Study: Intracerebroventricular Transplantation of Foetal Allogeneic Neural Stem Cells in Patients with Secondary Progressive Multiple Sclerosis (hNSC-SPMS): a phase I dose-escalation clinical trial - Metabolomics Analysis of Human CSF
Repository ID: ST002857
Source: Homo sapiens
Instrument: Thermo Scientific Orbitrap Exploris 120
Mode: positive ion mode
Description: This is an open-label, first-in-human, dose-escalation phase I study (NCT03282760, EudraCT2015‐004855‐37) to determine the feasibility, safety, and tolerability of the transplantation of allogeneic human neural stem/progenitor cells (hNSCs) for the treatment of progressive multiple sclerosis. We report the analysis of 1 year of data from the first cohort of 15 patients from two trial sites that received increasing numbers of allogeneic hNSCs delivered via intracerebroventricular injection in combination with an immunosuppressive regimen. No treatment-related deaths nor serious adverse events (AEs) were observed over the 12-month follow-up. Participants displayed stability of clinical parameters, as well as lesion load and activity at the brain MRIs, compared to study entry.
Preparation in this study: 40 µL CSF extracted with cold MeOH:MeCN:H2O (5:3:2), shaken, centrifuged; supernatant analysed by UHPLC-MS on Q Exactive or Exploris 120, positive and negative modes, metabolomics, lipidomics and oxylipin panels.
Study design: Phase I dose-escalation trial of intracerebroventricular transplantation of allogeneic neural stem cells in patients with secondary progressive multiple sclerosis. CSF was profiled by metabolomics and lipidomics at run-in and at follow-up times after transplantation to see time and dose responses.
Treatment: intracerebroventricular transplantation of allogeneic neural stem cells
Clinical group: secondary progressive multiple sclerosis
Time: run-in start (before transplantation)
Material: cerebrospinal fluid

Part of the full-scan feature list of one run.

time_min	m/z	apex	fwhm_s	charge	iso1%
2.18	484.1161	8.8e4	1	-	-
2.18	496.3400	7.8e4	3	-	-
2.19	119.0846	6.3e5	1	-	-
2.19	276.0956	4.9e5	1	-	-
2.19	235.1304	3.8e5	1	-	-
2.19	256.5821	1.5e5	1	-	-
2.19	254.5847	9.4e4	1	-	-
2.19	213.1484	7.2e4	1	-	-
2.19	169.1222	6.8e4	4	-	-
2.19	487.2802	6.1e4	1	-	-
2.19	236.0692	5.2e4	1	-	-
2.19	253.1799	5.2e4	3	-	-
2.19	119.0859	7.0e5	1	-	-
2.19	295.1177	6.7e5	1	1	23
2.19	357.0670	5.4e5	1	1	23
2.19	113.0711	5.1e5	1	-	-
2.19	299.1490	5.0e5	1	-	-
2.19	867.3720	3.3e5	1	1	73
2.19	83.0605	3.3e5	1	-	-
2.19	165.0758	3.0e5	1	-	-
2.19	515.1365	2.5e5	1	1	26
2.19	375.0773	2.4e5	2	-	-
2.19	494.2538	2.3e5	1	-	-
2.19	446.2536	2.0e5	1	-	-
2.19	483.2490	1.5e5	1	-	-
2.19	473.2644	1.4e5	2	1	24
2.19	573.1688	1.4e5	1	-	-
2.19	223.0088	1.3e5	1	-	-
2.19	445.0108	1.3e5	1	-	-
2.19	135.0795	1.1e5	1	-	-
2.19	641.1562	1.1e5	1	-	-
2.19	299.0619	1.1e5	2	-	-
2.19	495.1524	1.0e5	1	-	-
2.19	502.2801	9.5e4	1	-	-
2.19	839.4191	9.0e4	1	-	-
2.19	527.2753	6.9e4	1	-	-
2.19	514.3166	4.6e4	1	-	-
2.20	295.1905	7.1e5	1	-	-
2.20	121.9663	4.3e5	8	-	-
2.20	266.1387	2.6e5	1	-	-
